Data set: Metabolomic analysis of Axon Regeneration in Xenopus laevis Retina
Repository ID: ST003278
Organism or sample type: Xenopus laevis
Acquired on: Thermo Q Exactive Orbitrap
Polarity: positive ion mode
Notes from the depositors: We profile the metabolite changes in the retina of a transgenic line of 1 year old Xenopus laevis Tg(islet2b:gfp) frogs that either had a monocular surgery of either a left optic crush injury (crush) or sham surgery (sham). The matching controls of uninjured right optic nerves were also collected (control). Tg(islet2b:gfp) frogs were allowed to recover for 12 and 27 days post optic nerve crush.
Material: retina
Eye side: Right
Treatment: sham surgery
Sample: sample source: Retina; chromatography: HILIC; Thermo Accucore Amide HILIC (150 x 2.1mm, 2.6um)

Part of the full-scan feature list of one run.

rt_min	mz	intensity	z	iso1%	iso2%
1.93	520.3313	1.1e6	1	26	-
1.93	111.0917	1.0e6	-	-	-
1.93	313.3202	1.0e6	1	17	-
1.93	509.2859	1.0e6	1	26	-
1.93	270.2783	1.0e6	1	16	-
1.93	308.2422	9.9e5	1	9	-
1.93	675.3253	9.6e5	-	-	-
1.93	126.1276	9.6e5	-	-	-
1.93	195.1222	9.5e5	-	-	-
1.93	372.2579	9.5e5	-	-	-
1.93	685.3901	9.4e5	-	-	-
1.93	81.0452	9.2e5	-	-	-
1.93	543.2468	9.2e5	-	-	-
1.93	132.0029	9.2e5	-	-	-
1.93	506.3228	9.0e5	1	36	31
1.93	366.2910	8.8e5	1	32	26
1.93	330.3144	8.7e5	-	-	-
1.93	296.2422	8.7e5	1	20	-
1.93	119.1179	8.7e5	-	-	-
1.93	195.1487	8.7e5	-	-	-
1.93	338.2597	8.5e5	-	-	-
1.93	449.2860	8.4e5	1	43	-
1.93	233.0779	8.3e5	-	-	-
1.93	437.2344	8.2e5	1	24	-
1.93	270.3146	8.1e5	-	-	-
1.93	123.0790	8.0e5	-	-	-
1.93	127.1228	7.9e5	-	-	-
1.93	742.4479	7.8e5	1	50	31
1.93	537.3381	7.6e5	1	30	-
1.93	285.2892	7.6e5	-	-	-
1.93	182.1899	7.6e5	-	-	-
1.93	271.2736	7.3e5	-	-	-
1.93	516.3879	7.2e5	1	38	-
1.93	371.0910	7.2e5	1	36	-
1.93	387.0858	7.1e5	-	-	-
1.93	114.1277	7.1e5	-	-	-
1.93	719.3512	7.1e5	1	36	43
1.93	374.3405	7.1e5	-	-	-
1.93	312.3614	6.7e5	-	-	-
1.93	499.2208	6.7e5	-	-	-
1.93	786.4742	6.7e5	1	44	-
1.93	258.2783	6.6e5	-	-	-
1.93	100.1123	6.5e5	-	-	-
1.93	173.0780	6.5e5	-	-	-
1.93	400.3045	6.4e5	-	-	-
1.93	251.1845	6.3e5	-	-	-
1.93	255.1558	6.3e5	-	-	-
1.93	564.3572	6.3e5	-	-	-
1.93	239.1482	6.3e5	-	-	-
1.93	428.3357	6.2e5	1	30	-
1.93	571.2991	6.2e5	-	-	-
1.93	336.2732	6.2e5	-	-	-
1.93	121.9743	6.2e5	-	-	-
1.93	129.1385	6.1e5	-	-	-
1.93	495.0888	5.9e5	-	-	-
1.93	340.3199	5.9e5	-	-	-
1.93	299.3049	5.9e5	-	-	-
1.93	250.2005	5.9e5	-	-	-
1.93	581.3642	5.7e5	1	42	-
1.93	268.2109	5.7e5	-	-	-
1.93	497.2342	5.7e5	-	-	-
1.93	434.2655	5.6e5	-	-	-
1.93	405.2598	5.5e5	-	-	-
1.93	228.2315	5.5e5	-	-	-
1.93	550.3488	5.5e5	1	32	32
1.93	71.0820	5.5e5	-	-	-
1.93	342.1007	5.4e5	-	-	-
1.93	302.2834	5.3e5	-	-	-
1.93	115.1230	5.3e5	-	-	-
1.93	752.5133	5.3e5	1	33	-
1.93	91.0544	5.2e5	-	-	-
1.93	465.2599	5.2e5	-	-	-
1.93	202.1796	5.1e5	-	-	-
1.93	172.1691	4.9e5	-	-	-
1.93	146.9800	4.7e5	-	-	-
1.93	158.1536	4.7e5	-	-	-
1.93	155.1175	4.6e5	-	-	-
1.93	122.0963	4.5e5	-	-	-
1.93	462.2966	4.5e5	1	25	-
1.93	615.3252	4.4e5	-	-	-
1.93	416.2839	4.4e5	-	-	-
1.93	297.2972	4.4e5	-	-	-
1.93	254.2833	4.3e5	-	-	-
1.93	148.0964	4.3e5	-	-	-
1.93	121.0162	4.2e5	-	-	-
1.93	150.1274	4.2e5	-	-	-
1.93	560.4140	4.2e5	1	41	-
1.93	272.2939	4.2e5	-	-	-
1.93	94.0654	4.1e5	-	-	-
1.93	347.1295	4.1e5	-	-	-
1.93	156.0417	3.9e5	-	-	-
1.93	439.2208	3.9e5	-	-	-
1.93	368.3510	3.9e5	-	-	-
1.93	280.2992	3.9e5	-	-	-
1.93	425.2861	3.8e5	-	-	-
1.93	136.1117	3.8e5	-	-	-
1.93	659.3514	3.8e5	-	-	-
1.93	155.1538	3.8e5	-	-	-
1.93	141.1019	3.8e5	-	-	-
1.93	174.1484	3.7e5	-	-	-
1.93	481.2603	3.7e5	-	-	-
1.93	106.0652	3.7e5	-	-	-
1.93	625.3901	3.6e5	-	-	-
1.93	97.0763	3.6e5	-	-	-
1.93	301.0742	3.6e5	-	-	-
1.93	594.3748	3.5e5	-	-	-
1.93	144.1379	3.5e5	-	-	-
1.93	350.1656	3.5e5	-	-	-
1.93	214.2159	3.5e5	-	-	-
1.93	545.2439	3.4e5	-	-	-
1.93	340.2566	3.4e5	-	-	-
1.93	541.2606	3.4e5	-	-	-
1.93	291.2153	3.4e5	-	-	-
1.93	186.1847	3.4e5	-	-	-
1.93	183.1618	3.3e5	-	-	-
1.93	280.1900	3.3e5	-	-	-
1.93	342.2109	3.2e5	-	-	-
1.93	108.0809	3.2e5	-	-	-
1.93	608.3827	3.1e5	-	-	-
1.93	334.2860	3.1e5	-	-	-
1.93	277.0767	3.1e5	-	-	-
1.93	101.1075	3.1e5	-	-	-
1.93	389.2497	3.1e5	-	-	-
1.93	200.2002	3.1e5	-	-	-
1.93	222.1693	3.0e5	-	-	-
1.93	830.4989	3.0e5	-	-	-
1.93	763.3778	3.0e5	-	-	-
1.93	391.1921	3.0e5	-	-	-
1.93	172.9794	3.0e5	-	-	-
1.93	460.3101	2.9e5	-	-	-
1.93	677.3221	2.9e5	-	-	-
1.93	326.2525	2.9e5	-	-	-
1.93	82.0530	2.9e5	-	-	-
1.93	511.0838	2.8e5	-	-	-
1.93	485.2437	2.8e5	-	-	-
1.93	474.2901	2.7e5	-	-	-
1.93	200.2367	2.7e5	-	-	-
1.93	206.1018	2.7e5	-	-	-
1.93	773.4421	2.7e5	-	-	-
1.93	669.4160	2.6e5	-	-	-
1.93	479.0939	2.6e5	-	-	-
1.93	796.5387	2.6e5	-	-	-
1.93	159.1124	2.6e5	-	-	-
1.93	81.9882	2.6e5	-	-	-
1.93	283.1742	2.6e5	-	-	-
1.93	278.2318	2.6e5	-	-	-
1.93	455.1945	2.6e5	-	-	-
1.93	114.0662	2.5e5	-	-	-
1.93	403.1921	2.4e5	-	-	-
1.93	525.2865	2.4e5	-	-	-
1.93	85.0764	2.3e5	-	-	-
1.93	550.6267	2.3e5	-	-	-
1.93	210.1330	2.2e5	-	-	-
1.93	340.3926	2.1e5	-	-	-
1.93	703.3767	2.1e5	-	-	-
1.93	604.4395	2.0e5	-	-	-
1.93	417.2078	2.0e5	-	-	-
1.93	536.3635	2.0e5	-	-	-
1.93	350.3252	2.0e5	-	-	-
1.93	354.2837	1.9e5	-	-	-
1.93	573.2958	1.9e5	-	-	-
1.93	276.2677	1.8e5	-	-	-
1.93	252.1433	1.8e5	-	-	-
1.93	389.1762	1.8e5	-	-	-
1.93	570.4557	1.7e5	-	-	-
1.93	482.4035	1.7e5	-	-	-
1.93	608.3537	1.6e5	-	-	-
1.93	91.0536	1.5e5	-	-	-
1.93	526.4297	1.5e5	-	-	-
2.00	83.0608	1.7e6	-	-	-
2.00	409.1819	4.9e5	-	-	-
2.00	87.7100	1.8e5	-	-	-
2.00	87.7123	1.5e5	-	-	-
2.09	300.3251	1.3e6	1	22	-
2.09	282.3146	8.9e5	1	24	27
2.09	217.1040	6.9e5	-	-	-
2.09	273.1663	6.8e5	-	-	-
2.09	261.1300	5.5e5	1	12	-
2.09	118.1226	5.1e5	-	-	-
2.09	337.1452	4.6e5	-	-	-
2.09	240.1798	4.2e5	1	14	-
2.09	203.1749	4.1e5	-	-	-
2.09	132.1016	4.1e5	-	-	-
2.09	118.0862	3.4e5	-	-	-
2.09	116.1070	2.6e5	-	-	-
2.09	119.1178	2.6e5	-	-	-
2.09	155.1441	2.5e5	-	-	-
2.09	312.2886	2.2e5	-	-	-
2.09	321.1300	2.2e5	-	-	-
2.09	342.3356	2.1e5	-	-	-
2.09	270.2783	2.1e5	-	-	-
2.09	215.1248	2.0e5	-	-	-
2.09	144.9818	1.9e5	-	-	-
2.09	675.3247	1.9e5	-	-	-
2.09	195.1221	1.8e5	-	-	-
2.09	126.1276	1.7e5	-	-	-
2.09	160.1328	1.7e5	-	-	-
2.11	305.3022	1.9e6	-	-	-
2.11	318.2912	1.7e6	1	22	32
2.11	654.3958	1.7e6	1	38	30
